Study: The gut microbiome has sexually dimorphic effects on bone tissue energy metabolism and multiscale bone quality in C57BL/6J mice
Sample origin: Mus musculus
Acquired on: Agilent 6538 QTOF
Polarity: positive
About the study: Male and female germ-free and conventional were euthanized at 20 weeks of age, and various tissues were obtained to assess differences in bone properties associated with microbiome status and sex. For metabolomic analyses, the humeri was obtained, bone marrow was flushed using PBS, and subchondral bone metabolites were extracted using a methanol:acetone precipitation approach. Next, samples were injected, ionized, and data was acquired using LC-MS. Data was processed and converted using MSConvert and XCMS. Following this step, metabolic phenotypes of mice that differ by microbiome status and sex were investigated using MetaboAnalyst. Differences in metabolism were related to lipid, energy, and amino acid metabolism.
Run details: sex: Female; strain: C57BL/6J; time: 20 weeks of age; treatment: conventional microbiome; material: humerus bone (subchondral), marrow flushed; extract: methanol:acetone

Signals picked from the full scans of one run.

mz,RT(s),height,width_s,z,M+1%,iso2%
143.995,746,2.7e3,20,-,-,-
262.918,746,1.2e3,10,-,-,-
121.086,746,9.8e2,12,-,-,-
285.276,747,2.5e3,91,-,-,-
193.923,747,2.0e3,23,-,-,-
128.960,747,1.3e3,16,-,-,-
123.007,747,1.2e3,120,-,-,-
120.964,748,2.6e3,8,-,-,-
126.124,748,1.9e3,7,-,-,-
158.972,748,1.8e3,30,-,-,-
243.888,748,1.2e3,40,-,-,-
140.956,748,8.7e2,8,-,-,-
241.877,750,1.5e3,31,-,-,-
124.160,750,1.1e3,30,-,-,-
175.118,750,8.6e2,12,-,-,-
140.919,751,1.4e3,15,-,-,-
197.910,751,1.4e3,45,-,-,-
250.174,751,1.2e3,22,-,-,-
123.054,751,1.1e3,15,-,-,-
160.176,751,9.3e2,16,-,-,-
139.104,752,1.6e3,26,-,-,-
114.914,752,1.4e3,8,-,-,-
113.939,752,1.4e3,40,-,-,-
291.187,752,9.4e2,25,-,-,-
172.089,752,7.6e2,11,-,-,-
108.957,755,3.9e3,63,-,-,-
215.083,755,1.3e3,8,-,-,-
193.159,755,1.2e3,10,-,-,-
162.916,756,2.0e3,46,-,-,-
105.940,756,1.9e3,12,-,-,-
161.977,756,1.2e3,16,-,-,-
289.119,756,1.2e3,8,-,-,-
193.972,756,1.1e3,20,-,-,-
126.089,756,1.0e3,11,-,-,-
128.948,758,1.1e3,14,-,-,-
226.152,759,1.3e3,11,-,-,-
141.953,761,2.1e3,86,-,-,-
297.164,761,1.3e3,26,-,-,-
157.886,761,1.1e3,22,-,-,-
100.074,761,9.6e2,10,-,-,-
